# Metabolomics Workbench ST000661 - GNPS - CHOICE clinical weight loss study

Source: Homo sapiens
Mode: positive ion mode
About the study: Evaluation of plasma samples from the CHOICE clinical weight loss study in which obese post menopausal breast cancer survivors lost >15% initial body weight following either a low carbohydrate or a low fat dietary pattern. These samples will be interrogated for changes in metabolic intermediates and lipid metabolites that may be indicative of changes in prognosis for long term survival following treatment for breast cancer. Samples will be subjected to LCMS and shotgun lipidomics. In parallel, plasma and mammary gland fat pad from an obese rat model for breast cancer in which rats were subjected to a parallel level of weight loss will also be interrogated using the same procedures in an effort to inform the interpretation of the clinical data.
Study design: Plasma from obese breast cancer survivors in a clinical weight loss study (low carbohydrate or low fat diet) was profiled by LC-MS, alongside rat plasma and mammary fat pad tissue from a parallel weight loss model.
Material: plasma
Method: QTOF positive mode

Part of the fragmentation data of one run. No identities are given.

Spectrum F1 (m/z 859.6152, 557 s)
116.966:12 184.075:6 185.071:3 195.036:100 196.035:11 663.464:5 764.493:22 776.556:4 781.557:9 799.535:4 799.637:4 841.591:4 856.871:4

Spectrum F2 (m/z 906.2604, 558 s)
147.065:1 207.032:1 221.084:5 267.000:1 281.051:5 295.103:2 341.018:7 355.070:17 369.124:1 400.986:1 415.037:2 429.089:22 489.053:1 503.108:2 577.124:1 651.141:1 889.232:2 906.258:100

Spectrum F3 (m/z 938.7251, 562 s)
267.210:1 309.220:1 311.234:1 575.505:1 575.527:1 577.518:20 593.450:2 601.521:4 601.545:2 619.480:7 621.488:7 639.499:2 639.527:1 647.516:5 860.545:2 903.744:25 921.694:4 938.720:100

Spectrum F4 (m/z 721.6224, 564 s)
59.064:11 451.220:1 719.322:1 721.622:100

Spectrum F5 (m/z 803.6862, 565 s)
184.072:11 221.047:20 431.282:7 461.289:6 473.328:30 489.326:4 701.573:12 713.565:6 725.609:13 743.457:16 743.624:96 744.477:8 761.638:9 785.583:21 785.668:68 785.721:6 786.653:5 803.677:100

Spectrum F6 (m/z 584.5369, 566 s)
156.176:41 165.092:64 179.106:8 205.122:3 429.375:36 567.506:18 584.540:100

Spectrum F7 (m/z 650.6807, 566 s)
268.293:3 282.313:21 296.330:1 300.339:4 354.376:3 368.385:6 368.397:5 398.336:1 632.633:4 632.671:21 650.682:100

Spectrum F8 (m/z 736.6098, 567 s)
179.000:19 431.287:44 449.300:4 683.559:19 701.580:100 719.573:5 736.608:38

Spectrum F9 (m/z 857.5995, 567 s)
116.969:6 195.036:78 517.448:2 568.676:3 601.529:11 663.540:4 663.583:3 737.437:7 761.504:6 762.509:12 774.530:3 792.551:5 792.586:3 797.458:8 822.610:3 857.595:100

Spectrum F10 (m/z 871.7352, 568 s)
195.036:8 277.218:8 577.520:21 589.484:20 615.497:48 812.581:3 871.731:100

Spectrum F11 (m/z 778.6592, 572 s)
193.015:5 221.048:25 237.041:4 461.293:7 473.330:29 489.328:4 491.342:3 576.508:5 577.516:8 713.573:4 725.608:12 731.576:4 743.619:100 761.632:14 778.661:87

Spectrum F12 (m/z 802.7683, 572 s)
184.074:10 284.292:2 502.498:4 503.413:2 505.425:6 507.438:6 520.508:27 522.524:16 531.445:3 538.521:10 540.536:6 545.451:2 573.487:3 599.499:2 601.519:9 784.585:15 784.752:16 802.763:100

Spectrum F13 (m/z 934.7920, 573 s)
337.270:3 339.287:10 589.479:4 597.491:3 599.500:6 613.481:7 615.500:7 621.492:5 623.502:100 625.517:35 647.503:11 740.698:3 899.698:3 917.722:31

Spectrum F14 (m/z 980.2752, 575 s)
147.066:1 207.033:1 221.085:5 266.999:1 281.051:10 295.103:2 299.061:1 341.018:6 355.070:11 369.122:1 400.985:1 415.036:3 429.089:17 489.053:1 503.107:14 963.253:3 977.170:1 980.277:100

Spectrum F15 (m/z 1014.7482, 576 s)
207.030:15 221.081:27 266.997:27 281.050:63 341.019:74 355.055:12 355.069:49 401.005:10 415.037:29 429.086:58 503.106:45 721.504:13 820.613:9 820.649:65 894.590:15 945.696:11 997.679:15 1014.745:100

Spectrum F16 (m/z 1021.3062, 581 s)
59.065:4 633.172:6 827.181:9 1003.099:13 1021.298:100

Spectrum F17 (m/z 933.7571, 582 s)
59.064:5 583.478:1 588.464:1 599.487:3 601.514:1 602.508:1 602.541:2 636.460:1 848.681:7 873.453:1 898.758:1 916.707:4 930.744:3 930.793:1 930.894:1 933.760:100

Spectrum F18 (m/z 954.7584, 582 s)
184.074:3 609.465:2 609.491:4 621.481:3 635.511:2 647.508:3 659.492:1 683.485:1 683.522:1 758.583:1 760.582:23 760.635:1 847.542:5 865.591:2 872.676:6 894.648:4 937.716:7 954.752:100

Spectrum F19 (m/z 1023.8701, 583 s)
184.073:15 195.034:2 623.495:1 635.462:1 643.460:1 694.488:1 695.467:1 741.633:1 767.632:1 829.671:1 829.761:1 963.599:1 963.641:1 963.693:2 971.701:3 1020.596:1 1023.880:100

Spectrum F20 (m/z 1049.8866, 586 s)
184.074:13 195.036:1 597.486:1 621.478:1 623.497:2 767.641:1 855.713:1 936.543:1 1049.896:100

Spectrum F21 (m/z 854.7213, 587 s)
285.219:2 311.258:1 337.278:3 533.447:2 535.471:13 557.470:2 559.465:2 563.502:2 575.486:2 595.474:3 597.487:3 599.507:17 601.537:2 625.514:3 772.630:3 837.695:5 847.671:8 854.717:100

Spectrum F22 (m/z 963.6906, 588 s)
432.316:1 519.365:2 616.503:1 617.507:2 626.508:2 628.545:2 648.476:2 649.515:2 650.518:8 651.566:3 652.536:5 696.418:1 754.418:1 946.756:2 946.774:1 947.702:16 960.699:1 963.685:100

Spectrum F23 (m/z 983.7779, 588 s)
59.066:5 446.381:1 898.697:22 898.760:2 923.680:3 923.705:15 925.726:10 983.785:100

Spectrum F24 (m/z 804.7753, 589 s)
505.424:52 507.443:17 509.456:7 522.524:28 531.436:13 533.452:8 540.535:12 547.470:18 549.481:7 559.480:10 561.491:8 575.503:54 589.523:6 603.534:76 744.619:16 786.670:8 786.765:19 804.771:100

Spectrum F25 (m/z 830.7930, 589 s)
531.440:19 533.456:80 535.473:100 545.458:27 547.474:17 548.541:37 550.558:25 559.469:72 561.491:22 566.550:16 571.471:87 573.486:79 585.490:25 587.505:19 599.497:18 601.523:19 812.793:30 813.693:64

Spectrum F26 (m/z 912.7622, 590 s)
339.290:1 575.503:4 577.518:26 599.502:3 601.517:40 603.533:28 613.485:3 615.498:1 625.514:4 639.499:2 877.730:1 895.737:15 897.683:2 912.760:100

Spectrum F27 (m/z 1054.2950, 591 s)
147.066:1 207.033:1 221.084:5 267.000:1 281.052:8 295.104:2 341.017:4 355.070:18 369.121:1 400.987:1 415.036:3 429.088:11 489.054:1 503.107:9 577.123:3 1037.269:3 1050.938:1 1054.294:100

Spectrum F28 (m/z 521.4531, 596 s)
57.074:5 81.078:4 109.102:2 195.045:7 197.081:9 265.260:13 281.053:21 504.310:7 521.449:100

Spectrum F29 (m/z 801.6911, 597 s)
184.075:11 185.080:1 243.219:1 261.213:1 261.225:2 285.243:3 313.277:1 523.448:1 523.475:11 527.382:2 545.456:7 545.471:4 547.484:2 573.480:9 601.534:1 783.685:12 799.155:1 801.692:100

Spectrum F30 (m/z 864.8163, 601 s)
197.081:2 262.254:11 264.270:2 549.485:13 562.490:2 575.498:4 576.499:3 577.517:55 584.479:2 584.578:15 591.496:2 597.485:2 599.495:2 846.825:4 853.729:8 861.942:2 862.085:2 864.810:100

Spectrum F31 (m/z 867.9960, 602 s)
262.259:39 263.255:17 523.473:12 551.499:19 562.498:29 565.518:38 575.503:10 577.509:10 578.517:45 579.523:74 580.527:39 586.578:20 594.517:7 597.490:33 849.736:16 864.715:100 864.790:55 864.935:16

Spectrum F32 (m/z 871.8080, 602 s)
261.222:9 262.225:4 313.274:4 337.274:5 571.471:9 572.475:17 573.487:55 574.490:98 575.503:57 576.506:100 597.487:41 598.491:87 599.502:20 600.506:45 602.522:8 836.719:12 854.731:84 868.986:7

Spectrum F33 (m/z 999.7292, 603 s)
195.037:6 227.180:2 381.801:2 648.495:4 649.513:8 651.544:19 652.538:27 653.548:21 654.537:13 671.487:2 698.522:4 700.536:11 701.554:6 876.749:14 914.725:20 982.773:30 982.855:5 999.730:100

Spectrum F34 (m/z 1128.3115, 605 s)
147.066:1 207.032:1 221.085:3 267.000:1 281.051:4 295.103:2 341.019:2 355.070:11 369.122:1 415.036:1 429.089:13 503.106:4 577.126:1 651.142:1 1111.287:4 1124.722:1 1128.314:100

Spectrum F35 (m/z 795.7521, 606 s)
211.209:4 313.273:3 495.439:33 496.443:63 521.454:55 522.458:100 523.469:24 524.475:46 549.487:23 550.489:54 551.503:8 552.508:18 552.535:6 576.708:4 577.519:20 578.521:48 606.548:5 778.706:9

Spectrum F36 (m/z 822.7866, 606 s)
521.455:15 522.458:42 523.465:56 524.474:51 525.477:53 547.470:22 548.474:77 549.479:100 550.490:45 551.492:49 575.501:12 576.507:53 577.509:70 578.521:10 579.522:16 604.538:5 605.539:8 805.722:8

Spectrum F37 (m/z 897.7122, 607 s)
287.237:8 313.275:6 549.487:7 550.489:12 575.502:59 576.505:100 578.520:6 597.487:14 598.489:25 599.500:18 600.506:33 601.519:9 602.521:20 623.500:14 624.505:33 625.518:9 626.521:19 880.745:57

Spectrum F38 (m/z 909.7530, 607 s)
311.238:7 562.488:10 563.501:65 564.506:100 575.502:7 588.508:11 589.524:10 590.518:23 609.482:9 610.492:15 612.502:11 622.493:9 624.511:15 636.513:12 649.517:10 650.522:17 851.704:54 892.751:33

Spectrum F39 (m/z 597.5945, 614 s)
69.082:34 123.112:11 282.052:69 313.272:100

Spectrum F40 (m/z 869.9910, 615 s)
237.240:5 264.270:12 265.272:4 554.503:5 575.494:7 576.501:5 586.491:5 587.599:7 588.604:7 589.601:26 599.498:12 599.540:7 602.506:7 613.513:5 811.622:8 851.742:14 866.729:100 866.809:16

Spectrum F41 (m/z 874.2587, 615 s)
261.221:4 263.237:3 313.275:3 573.483:20 574.489:37 575.502:49 576.505:100 577.519:26 578.521:48 599.502:40 600.505:92 601.517:9 602.519:22 838.736:7 856.744:47

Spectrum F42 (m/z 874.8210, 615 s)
261.221:5 262.225:4 263.236:4 573.486:12 574.490:36 575.498:65 576.506:85 577.510:100 578.520:45 579.524:48 599.502:19 600.506:70 601.510:94 602.519:17 603.524:20 839.736:10 857.750:67 871.999:5

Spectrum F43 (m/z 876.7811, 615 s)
573.484:2 574.496:4 575.492:8 576.503:14 577.510:22 578.517:15 579.521:18 580.524:6 599.506:2 600.508:8 601.512:15 602.511:11 603.519:12 604.523:2 605.536:2 859.756:11 874.772:3 876.779:100

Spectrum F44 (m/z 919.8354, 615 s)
261.218:6 263.236:7 265.252:5 337.273:5 339.290:8 507.452:4 552.507:5 575.500:19 597.490:4 599.499:99 601.516:100 603.533:51 625.517:21 863.729:7 881.754:16 881.799:5 898.774:5

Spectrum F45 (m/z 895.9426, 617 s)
264.260:15 577.520:23 578.512:16 578.537:21 579.527:32 580.519:16 597.497:14 610.487:7 612.625:13 613.606:13 615.615:13 623.494:11 624.497:11 625.502:8 860.708:20 878.724:18 892.735:100 892.782:24

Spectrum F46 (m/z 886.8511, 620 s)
263.237:3 575.503:5 587.502:42 589.518:100 591.534:12 599.503:54 601.517:38 613.518:6 851.746:4 868.844:6 869.761:33

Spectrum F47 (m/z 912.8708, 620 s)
587.497:12 589.516:29 599.502:40 601.520:16 603.535:13 613.521:27 615.529:80 617.547:9 625.509:9 627.539:11 630.617:21 632.632:29 648.622:7 650.642:7 854.728:8 894.864:19 895.771:32 912.870:100

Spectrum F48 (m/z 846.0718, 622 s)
221.052:10 237.237:16 264.276:33 264.297:11 265.276:22 266.277:34 573.540:66 588.599:100 589.604:100 827.690:79 843.071:80

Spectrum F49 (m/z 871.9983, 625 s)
262.253:35 262.280:13 263.253:26 264.267:18 265.272:31 313.274:5 547.456:25 573.490:26 575.509:20 591.494:26 599.509:50 600.500:100 613.608:7 614.634:47 615.623:20 842.767:32

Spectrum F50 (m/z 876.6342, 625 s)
263.237:4 265.251:4 575.501:42 576.506:91 577.512:100 578.522:85 579.524:61 601.517:39 602.521:96 603.525:84 604.535:7 605.539:5 858.761:6 859.766:17 874.779:4

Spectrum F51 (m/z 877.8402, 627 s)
265.247:3 575.495:14 576.504:42 577.509:82 578.517:100 579.525:76 580.527:51 581.534:3 601.515:7 602.520:35 603.524:74 604.528:75 605.540:10 606.546:10 719.569:5 842.755:3 860.768:19 868.744:14

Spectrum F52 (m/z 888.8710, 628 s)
575.502:6 589.517:100 591.533:56 601.517:60 603.533:38 615.535:5 871.772:12

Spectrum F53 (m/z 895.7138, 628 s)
262.257:38 264.268:97 264.289:29 265.269:44 287.242:22 367.199:21 591.526:46 613.508:42 614.616:53 615.627:100 625.509:40 891.920:22 892.930:68

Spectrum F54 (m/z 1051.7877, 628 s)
116.968:4 184.074:2 195.035:67 893.767:11 905.737:3 905.777:5 915.781:5 1051.781:100

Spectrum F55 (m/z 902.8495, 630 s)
552.505:7 553.508:7 577.516:21 578.521:47 579.524:48 600.504:19 601.514:51 602.521:72 603.526:100 604.537:52 605.540:67 606.549:10 607.556:14 627.532:7 628.533:31 629.539:42 867.774:10 885.780:53

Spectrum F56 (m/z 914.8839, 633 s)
577.518:9 589.521:12 591.533:19 599.498:8 601.517:75 603.533:18 615.532:100 617.547:74 627.531:23 629.552:6 632.631:26 634.645:15 641.554:11 650.642:11 652.662:5 879.779:6 896.876:32 897.789:34

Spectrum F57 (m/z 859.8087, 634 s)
265.252:4 313.273:4 339.291:4 577.518:100 603.532:60 841.763:11

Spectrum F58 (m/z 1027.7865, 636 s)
116.970:11 168.984:8 195.035:100 603.533:21 757.534:8 881.732:8 881.765:14 882.775:11 907.776:23 1027.791:79

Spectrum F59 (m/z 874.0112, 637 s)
264.272:33 265.270:19 266.273:16 369.353:50 573.494:22 574.493:16 575.489:20 575.511:40 576.507:100 599.503:27 600.505:65 600.525:9 602.529:29 603.533:10 616.630:15 617.629:14 617.655:10 856.751:43

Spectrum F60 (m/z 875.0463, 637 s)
263.238:3 549.488:4 575.502:94 577.517:87 601.517:100 603.533:14 618.618:9 857.754:14
